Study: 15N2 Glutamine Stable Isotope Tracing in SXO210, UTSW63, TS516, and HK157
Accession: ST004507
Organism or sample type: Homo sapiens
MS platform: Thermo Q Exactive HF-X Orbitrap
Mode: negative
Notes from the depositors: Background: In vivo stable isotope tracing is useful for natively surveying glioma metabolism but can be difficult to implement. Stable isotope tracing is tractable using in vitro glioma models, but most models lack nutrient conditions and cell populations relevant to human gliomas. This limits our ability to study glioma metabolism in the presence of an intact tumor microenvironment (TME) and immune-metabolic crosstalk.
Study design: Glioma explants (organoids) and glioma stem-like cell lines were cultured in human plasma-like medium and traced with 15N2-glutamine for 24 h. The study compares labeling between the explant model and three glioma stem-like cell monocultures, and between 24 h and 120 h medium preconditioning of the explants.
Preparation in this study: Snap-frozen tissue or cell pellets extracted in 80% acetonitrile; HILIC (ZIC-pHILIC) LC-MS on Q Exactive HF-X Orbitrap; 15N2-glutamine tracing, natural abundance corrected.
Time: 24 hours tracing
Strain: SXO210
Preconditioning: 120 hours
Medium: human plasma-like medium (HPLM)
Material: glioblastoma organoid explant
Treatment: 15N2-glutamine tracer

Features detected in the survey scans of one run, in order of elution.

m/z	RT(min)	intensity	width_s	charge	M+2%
194.912	12.55	1.2e5	14	-	-
117.056	12.55	9.5e4	26	-	-
99.009	12.55	8.6e4	14	-	-
138.988	12.55	5.1e4	21	-	-
84.009	12.57	5.1e4	15	-	-
165.014	12.60	7.4e5	5	-	-
165.007	12.60	2.2e5	8	-	-
194.856	12.60	1.6e5	9	-	-
181.014	12.60	1.2e5	16	-	-
116.906	12.60	1.1e5	21	-	-
124.004	12.60	7.1e4	24	-	-
154.966	12.60	6.5e4	22	-	-
238.870	12.60	6.4e4	27	-	-
180.088	12.60	6.3e4	15	-	-
164.036	12.60	6.2e4	15	-	-
155.038	12.60	6.2e4	8	-	-
292.946	12.60	5.5e4	14	-	-
278.929	12.60	5.4e4	15	-	-
297.244	12.60	4.9e4	12	-	-
78.959	12.62	3.4e5	49	-	-
77.040	12.62	2.4e5	16	-	-
176.895	12.62	1.3e5	9	-	-
490.841	12.62	4.8e4	10	-	-
112.937	12.64	2.7e5	8	-	-
126.031	12.64	1.2e5	8	-	-
90.010	12.64	7.3e4	20	-	-
215.068	12.64	6.7e4	13	-	-
123.020	12.64	5.9e4	48	-	-
93.035	12.66	4.6e5	20	-	-
171.066	12.66	8.7e4	112	-	-
292.892	12.66	8.0e4	28	-	-
284.979	12.66	7.4e4	9	-	-
235.954	12.66	7.3e4	13	-	-
174.108	12.66	5.7e4	17	-	-
328.985	12.66	5.6e4	32	-	-
282.208	12.66	5.2e4	16	-	-
234.922	12.66	5.1e4	21	-	-
258.921	12.68	2.1e5	46	-	-
79.958	12.68	4.9e4	28	-	-
94.993	12.70	4.2e5	17	-	-
165.037	12.70	2.4e5	20	-	-
131.083	12.70	1.8e5	23	-	-
154.015	12.70	6.1e4	7	-	-
156.944	12.70	5.5e4	12	-	-
78.919	12.70	5.3e4	9	-	-
80.917	12.70	5.1e4	22	-	-
255.108	12.74	1.4e5	19	-	-
269.249	12.74	5.9e4	16	-	-
197.958	12.74	5.2e4	17	-	-
165.016	12.76	1.0e6	25	-	-
173.104	12.76	9.5e5	19	-	-
165.014	12.76	4.9e5	9	-	-
116.960	12.76	6.0e4	10	-	-
286.974	12.76	5.3e4	5	-	-
165.982	12.80	9.6e4	29	-	-
121.034	12.80	7.4e4	15	-	-
147.030	12.80	7.0e4	21	-	-
127.897	12.80	5.8e4	20	-	-
119.032	12.82	9.6e4	14	-	-
142.051	12.82	8.2e4	30	-	-
127.040	12.82	6.2e4	6	-	-
112.040	12.82	6.0e4	16	-	-
147.947	12.84	1.5e5	7	-	-
156.005	12.84	1.3e5	17	-	-
116.934	12.84	9.3e4	9	-	-
236.919	12.84	8.0e4	36	-	-
89.026	12.84	7.3e4	38	-	-
126.020	12.84	6.6e4	67	-	-
298.932	12.84	6.1e4	28	-	-
434.928	12.84	5.2e4	9	-	-
209.934	12.84	4.9e4	8	-	-
99.009	12.85	9.4e4	20	-	-
103.040	12.85	4.7e4	17	-	-
165.008	12.87	2.1e5	5	-	-
165.029	12.87	1.7e5	17	-	-
166.026	12.91	1.0e5	20	-	-
310.902	12.91	6.6e4	45	-	-
102.056	12.91	6.0e4	106	-	-
233.925	12.91	5.7e4	27	-	-
121.005	12.93	3.4e5	14	-	-
352.926	12.95	8.0e4	28	-	-
164.979	12.97	9.4e5	5	-	-
225.217	12.97	2.3e5	8	-	-
419.988	12.97	2.1e5	7	-	-
284.042	12.97	1.6e5	10	-	-
156.944	12.97	5.4e4	23	-	-
240.052	12.99	9.1e5	8	1	-
342.045	12.99	5.2e5	12	1	-
114.936	12.99	2.2e5	111	-	-
191.020	12.99	2.1e5	22	-	-
336.899	12.99	1.8e5	61	1	-
184.984	12.99	1.8e5	67	-	-
351.861	12.99	1.6e5	10	-	-
380.001	12.99	1.4e5	12	-	-
216.051	12.99	1.4e5	7	-	-
105.019	12.99	1.3e5	38	-	-
401.983	12.99	1.2e5	9	-	-
131.035	12.99	1.1e5	10	-	-
159.528	12.99	9.1e4	8	-	-
196.984	12.99	8.3e4	25	-	-
